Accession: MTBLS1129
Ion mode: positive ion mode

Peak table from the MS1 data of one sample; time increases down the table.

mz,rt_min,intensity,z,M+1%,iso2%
571.502,2.67,7.5e3,-,-,-
666.839,2.67,9.1e3,2,110,-
667.100,2.68,1.4e4,-,-,-
255.942,2.68,1.5e4,-,-,-
728.219,2.68,6.7e3,-,-,-
272.186,2.69,1.0e4,-,-,-
450.501,2.69,7.6e3,-,-,-
147.091,2.69,1.7e4,1,10,-
215.125,2.69,1.2e4,-,-,-
450.252,2.69,7.5e3,2,54,-
273.951,2.69,6.8e3,-,-,-
778.392,2.70,2.7e4,-,-,-
279.092,2.70,7.7e3,-,-,-
777.887,2.70,6.6e4,2,50,-
759.170,2.70,5.3e4,-,-,-
777.633,2.70,3.6e4,2,145,-
766.563,2.70,1.5e4,-,-,-
787.368,2.70,1.2e4,2,52,-
830.400,2.70,7.9e3,-,-,-
957.946,2.70,7.1e3,-,-,-
787.121,2.70,6.8e3,2,133,-
830.198,2.70,6.5e3,-,-,-
630.098,2.70,6.1e3,-,-,-
330.200,2.70,6.0e3,-,-,-
830.601,2.70,5.7e3,-,-,-
758.977,2.71,6.5e4,1,4,-
758.776,2.71,5.8e4,1,11,-
759.176,2.71,5.0e4,-,-,-
759.373,2.71,3.4e4,-,-,-
948.464,2.71,2.9e4,1,10,-
758.573,2.71,2.5e4,1,64,-
948.212,2.71,2.4e4,2,94,-
948.965,2.71,1.5e4,-,-,-
766.365,2.71,1.4e4,1,14,-
766.764,2.71,1.2e4,-,-,-
947.962,2.71,1.1e4,-,-,-
766.165,2.71,5.7e3,1,76,-
766.961,2.71,6.6e3,-,-,-
346.196,2.72,7.0e3,-,-,-
257.975,2.72,6.1e3,-,-,-
736.166,2.73,2.4e4,-,-,-
735.965,2.73,2.1e4,1,11,-
736.366,2.73,1.8e4,-,-,-
919.954,2.73,1.1e4,-,-,-
736.567,2.73,1.0e4,-,-,-
743.760,2.73,5.9e3,-,-,-
919.701,2.73,1.0e4,2,82,-
491.931,2.73,5.9e3,3,80,-
735.772,2.74,8.1e3,-,-,-
478.241,2.74,1.1e4,2,58,-
478.490,2.74,1.1e4,-,-,-
538.784,2.75,9.1e3,2,35,-
278.119,2.75,8.5e4,1,16,-
432.281,2.75,6.5e4,1,17,-
437.235,2.75,6.0e4,1,16,3
300.199,2.75,1.8e4,2,33,-
415.253,2.75,1.6e4,1,18,-
255.945,2.75,1.4e4,-,-,-
538.528,2.75,8.2e3,2,72,-
453.207,2.75,5.9e3,-,-,-
599.390,2.76,3.2e4,1,30,8
231.907,2.76,7.1e3,-,-,-
343.129,2.77,1.1e4,1,15,-
397.227,2.78,1.2e4,2,45,-
273.955,2.78,7.1e3,-,-,-
441.789,2.79,8.0e3,2,53,-
255.942,2.79,1.5e4,-,-,-
245.135,2.80,5.9e3,-,-,-
409.199,2.81,7.0e3,3,75,-
578.304,2.82,1.6e4,3,96,-
433.982,2.82,8.5e3,2,48,-
112.977,2.82,1.4e4,-,-,-
434.232,2.82,8.3e3,-,-,-
118.122,2.83,7.5e3,-,-,-
459.281,2.83,9.8e3,-,-,-
476.306,2.84,6.7e4,1,19,3
481.261,2.84,5.3e4,1,16,3
307.482,2.85,1.5e4,2,27,-
431.998,2.85,6.4e3,1,23,-
533.081,2.86,1.4e4,-,-,-
666.097,2.86,1.1e4,2,44,-
533.279,2.86,1.1e4,-,-,-
532.876,2.86,9.3e3,-,-,-
666.341,2.86,8.8e3,-,-,-
665.841,2.86,6.6e3,1,40,-
434.195,2.86,1.5e4,-,-,-
847.899,2.86,8.7e3,2,87,-
578.252,2.87,1.4e4,3,74,-
594.612,2.87,6.4e3,3,93,-
469.751,2.87,3.0e4,-,-,-
469.501,2.87,2.9e4,2,58,-
625.663,2.87,1.4e4,3,99,-
433.943,2.87,1.2e4,2,63,-
470.253,2.87,7.9e3,-,-,-
393.200,2.88,2.2e4,2,47,-
393.452,2.88,2.0e4,-,-,-
520.803,2.88,1.1e4,2,57,-
523.937,2.88,1.0e4,3,100,-
255.945,2.91,1.6e4,-,-,-
503.307,2.91,7.5e3,-,-,-
520.331,2.91,6.7e4,1,21,-
525.286,2.91,4.2e4,1,22,4
177.953,2.92,6.8e3,-,-,-
304.211,2.93,1.4e4,-,-,-
634.071,2.94,6.5e3,-,-,-
448.214,2.95,3.1e4,3,78,-
126.990,2.95,5.8e3,-,-,-
448.209,2.95,3.2e4,3,76,-
671.811,2.95,8.5e3,2,85,-
273.955,2.95,6.8e3,-,-,-
118.122,2.97,7.4e3,-,-,-
564.358,2.97,7.0e4,1,18,4
569.313,2.97,3.8e4,1,22,-
547.330,2.97,6.1e3,1,33,-
236.999,2.98,6.2e3,-,-,-
273.951,2.98,6.1e3,-,-,-
459.232,2.99,8.6e3,2,60,-
185.114,2.99,6.7e3,-,-,-
183.184,3.00,9.2e3,-,-,-
459.483,3.00,8.4e3,-,-,-
783.359,3.01,1.3e4,2,112,-
331.094,3.01,8.9e3,-,-,-
535.227,3.01,6.0e3,-,-,-
298.044,3.02,6.4e4,-,-,-
362.890,3.02,3.1e4,-,-,-
88.952,3.02,2.6e4,-,-,-
318.878,3.02,1.6e4,-,-,-
280.096,3.02,9.0e3,-,-,-
273.955,3.02,8.9e3,-,-,-
100.111,3.02,7.6e3,-,-,-
77.037,3.02,6.2e3,-,-,-
535.561,3.03,6.2e3,3,69,-
613.340,3.03,2.9e4,-,-,-
608.385,3.04,6.0e4,1,25,5
218.151,3.05,7.5e3,-,-,-
587.540,3.05,6.3e3,2,92,-
587.789,3.06,7.7e3,2,50,-
515.419,3.07,5.4e4,1,30,5
491.730,3.08,7.5e3,2,47,-
255.945,3.09,1.5e4,-,-,-
329.189,3.09,7.2e3,-,-,-
652.411,3.09,5.2e4,1,26,6
657.365,3.09,2.5e4,1,25,-
318.195,3.10,6.1e3,2,34,-
505.594,3.10,2.3e4,3,83,-
757.881,3.11,6.1e3,2,94,-
243.206,3.11,1.8e4,1,15,-
726.342,3.11,7.5e3,2,75,-
470.761,3.12,3.2e4,2,49,-
239.966,3.13,9.4e3,-,-,-
696.437,3.14,4.2e4,1,30,7
701.392,3.14,2.0e4,1,28,-
273.166,3.14,1.6e4,1,14,-
348.721,3.14,1.1e4,-,-,-
351.201,3.14,9.8e3,2,35,-
713.420,3.14,9.0e3,-,-,-
340.210,3.14,8.1e3,2,41,-
359.184,3.14,6.8e3,-,-,-
545.254,3.14,6.5e3,-,-,-
713.686,3.15,2.0e4,3,127,-
229.139,3.15,1.5e4,1,14,-
255.942,3.15,1.5e4,-,-,-
559.343,3.15,1.1e4,1,29,-
217.107,3.15,9.7e3,-,-,-
239.088,3.16,5.2e4,1,10,-
272.936,3.16,9.3e3,-,-,-
740.462,3.19,3.7e4,1,28,8
745.415,3.19,1.8e4,-,-,-
370.737,3.19,1.5e4,2,34,-
373.215,3.19,8.9e3,2,40,-
362.222,3.19,8.2e3,-,-,-
381.198,3.19,8.0e3,-,-,-
379.248,3.19,8.0e3,-,-,-
381.725,3.19,7.5e3,2,37,-
229.139,3.20,1.4e4,-,-,-
430.242,3.21,3.9e4,1,20,4
272.933,3.21,9.9e3,-,-,-
271.114,3.22,6.3e3,-,-,-
784.488,3.23,3.1e4,1,31,10
401.259,3.23,1.8e4,1,11,-
789.445,3.23,1.5e4,1,37,-
403.739,3.23,1.3e4,2,48,-
395.225,3.23,9.0e3,2,37,-
403.212,3.23,8.1e3,-,-,-
384.233,3.23,7.6e3,2,34,-
393.249,3.23,7.3e3,-,-,-
403.207,3.24,8.4e3,-,-,-
406.216,3.24,5.7e3,-,-,-
232.166,3.25,7.8e3,1,22,-
174.127,3.25,6.1e3,-,-,-
347.086,3.26,1.7e4,1,18,-
203.063,3.26,1.3e4,-,-,-
177.955,3.26,6.4e3,-,-,-
259.199,3.27,2.3e4,1,16,-
255.945,3.27,1.5e4,-,-,-
279.092,3.27,8.2e3,-,-,-
423.276,3.27,2.7e4,2,40,-
828.514,3.27,2.7e4,1,34,9
414.761,3.27,2.3e4,2,36,-
425.754,3.27,1.9e4,2,39,-
